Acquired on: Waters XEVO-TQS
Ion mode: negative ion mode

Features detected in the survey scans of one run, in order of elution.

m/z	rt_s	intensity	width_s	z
340.517	734	2.3e6	58	-
146.603	734	2.2e6	47	-
119.201	734	2.1e6	61	-
280.789	734	2.0e6	13	-
327.074	736	3.4e6	211	-
326.690	736	3.2e6	206	-
227.206	736	3.1e6	29	-
327.330	736	2.9e6	34	-
327.202	736	2.8e6	213	-
119.137	736	2.5e6	29	-
340.709	736	2.4e6	53	-
179.575	736	2.1e6	53	-
267.025	736	2.0e6	45	-
118.881	736	2.0e6	29	-
141.353	736	1.9e6	26	-
327.458	736	1.8e6	45	-
269.266	739	2.8e6	206	-
179.703	739	2.0e6	32	-
297.818	739	1.8e6	18	-
227.142	742	2.8e6	53	-
267.218	742	2.0e6	18	-
421.240	742	1.7e6	26	-
340.197	744	3.9e6	182	-
479.427	744	3.7e6	166	-
268.882	744	2.9e6	132	-
281.430	744	2.0e6	53	-
257.039	744	2.0e6	32	-
285.079	744	1.9e6	40	-
266.705	744	1.7e6	16	-
285.015	747	2.7e6	24	-
267.089	747	2.1e6	13	-
227.334	747	1.9e6	21	-
339.877	750	4.1e6	142	-
253.069	750	3.5e6	74	-
421.304	750	2.6e6	21	-
268.818	750	2.3e6	103	-
296.474	750	2.2e6	16	-
281.301	752	3.3e6	45	-
324.449	752	2.9e6	95	-
180.215	752	2.8e6	63	-
340.901	752	2.2e6	21	-
253.133	752	2.1e6	45	-
298.266	752	1.7e6	29	-
157.039	755	3.1e6	26	-
146.539	755	2.9e6	26	-
252.941	755	2.3e6	55	-
312.990	755	2.3e6	29	-
281.365	755	2.3e6	53	-
341.349	755	1.8e6	29	-
280.725	755	1.7e6	11	-
284.758	757	4.4e6	34	-
420.855	757	2.7e6	32	-
241.162	757	2.6e6	158	-
160.752	757	2.6e6	87	-
123.363	757	2.3e6	21	-
632.540	757	1.8e6	24	-
146.667	760	2.7e6	34	-
421.111	760	2.1e6	26	-
266.961	760	1.9e6	32	-
312.478	765	3.6e6	142	-
451.582	765	2.6e6	119	-
336.996	765	2.4e6	53	-
298.394	765	2.1e6	34	-
126.180	765	1.9e6	16	-
298.074	765	1.6e6	18	-
158.639	768	2.6e6	40	-
61.451	771	3.1e6	158	-
158.703	771	2.8e6	79	-
158.832	771	2.7e6	74	-
256.655	771	2.3e6	37	-
117.281	771	2.1e6	24	-
341.157	771	2.1e6	24	-
252.813	771	1.9e6	13	-
281.430	771	1.8e6	13	-
156.655	771	1.7e6	24	-
226.950	773	3.0e6	40	-
212.801	773	2.5e6	50	-
253.326	773	2.1e6	40	-
341.093	773	2.0e6	24	-
147.179	776	2.6e6	37	-
281.237	776	2.5e6	53	-
157.103	776	2.0e6	16	-
296.922	778	9.8e6	184	-
125.412	778	2.5e6	29	-
266.961	781	2.0e6	26	-
337.252	781	1.8e6	18	-
366.955	781	1.7e6	18	-
252.877	784	2.4e6	29	-
298.586	784	2.4e6	16	-
269.330	784	2.3e6	16	-
227.078	784	1.9e6	26	-
313.374	784	1.5e6	18	-
266.705	786	3.5e6	29	-
269.202	786	2.8e6	84	-
632.348	786	2.3e6	24	-
268.882	786	2.2e6	16	-
298.650	786	2.2e6	26	-
147.115	789	2.9e6	55	-
268.946	789	2.9e6	229	-
281.365	789	2.6e6	29	-
266.769	789	2.3e6	24	-
172.660	789	1.6e6	40	-
241.098	792	3.3e6	32	-
313.118	792	3.1e6	24	-
298.202	792	2.8e6	40	-
223.301	792	1.8e6	34	-
201.214	794	2.8e6	24	-
364.971	794	2.6e6	29	-
158.960	794	2.3e6	18	-
338.468	794	2.0e6	40	-
179.767	797	3.2e6	150	-
326.626	797	3.0e6	90	-
241.162	797	2.2e6	29	-
217.731	797	2.2e6	26	-
146.731	800	2.6e6	153	-
160.816	800	2.3e6	16	-
253.261	800	2.2e6	42	-
212.481	800	2.2e6	16	-
174.901	800	2.1e6	32	-
135.015	800	1.7e6	29	-
267.154	800	1.7e6	16	-
126.244	802	2.5e6	29	-
267.025	802	2.4e6	24	-
240.970	802	1.7e6	18	-
201.278	805	4.1e6	87	-
326.561	805	3.9e6	29	-
200.573	805	3.3e6	55	-
327.138	805	3.0e6	24	-
146.603	805	2.7e6	37	-
296.474	805	2.6e6	32	-
214.530	805	2.3e6	40	-
340.453	805	2.1e6	42	-
125.348	805	2.0e6	47	-
341.221	805	1.8e6	21	-
313.310	805	1.7e6	24	-
226.758	805	1.5e6	16	-
312.350	807	5.5e6	21	-
140.457	807	3.0e6	87	-
174.965	807	2.6e6	71	-
174.645	807	2.3e6	47	-
341.029	807	2.1e6	32	-
179.703	807	2.1e6	55	-
285.015	807	1.7e6	29	-
337.380	810	2.4e6	13	-
326.946	810	2.3e6	18	-
175.157	810	2.3e6	18	-
268.754	810	2.3e6	32	-
280.853	810	2.2e6	45	-
161.008	810	2.1e6	42	-
226.886	810	2.1e6	24	-
341.093	810	1.7e6	21	-
478.915	813	5.2e6	26	-
299.162	813	3.5e6	74	-
298.714	813	2.8e6	63	-
223.813	813	2.5e6	42	-
175.029	813	2.5e6	24	-
284.694	813	2.0e6	18	-
203.838	815	2.5e6	16	-
281.173	815	2.4e6	42	-
217.923	815	2.4e6	34	-
134.631	815	1.8e6	50	-
337.188	815	1.7e6	24	-
179.959	818	3.0e6	174	-
180.151	818	2.8e6	105	-
223.685	818	2.0e6	26	-
134.695	818	2.0e6	40	-
327.010	821	3.7e6	134	-
201.342	821	2.5e6	47	-
299.226	821	2.4e6	40	-
224.005	821	2.3e6	26	-
298.010	821	2.2e6	21	-
169.971	821	1.8e6	32	-
268.818	823	2.6e6	26	-
337.060	823	2.4e6	16	-
421.240	823	2.1e6	53	-
193.083	823	1.8e6	21	-
299.098	829	3.1e6	103	-
269.138	829	3.0e6	18	-
217.475	829	2.8e6	71	-
160.560	829	1.8e6	45	-
217.859	831	3.7e6	53	-
146.539	831	2.4e6	21	-
192.571	831	1.7e6	18	-
217.987	834	2.7e6	34	-
280.917	834	2.3e6	40	-
169.907	834	2.2e6	29	-
179.831	836	3.2e6	229	-
281.237	836	2.5e6	24	-
477.635	836	2.3e6	82	-
134.759	836	1.9e6	21	-
134.887	839	2.9e6	37	-
340.069	839	2.8e6	76	-
257.167	839	2.1e6	24	-
158.639	839	2.0e6	58	-
158.960	842	2.9e6	18	-
174.773	842	2.5e6	24	-
180.279	842	2.5e6	45	-
218.051	842	2.4e6	47	-
160.752	842	2.0e6	24	-
217.795	842	2.0e6	24	-
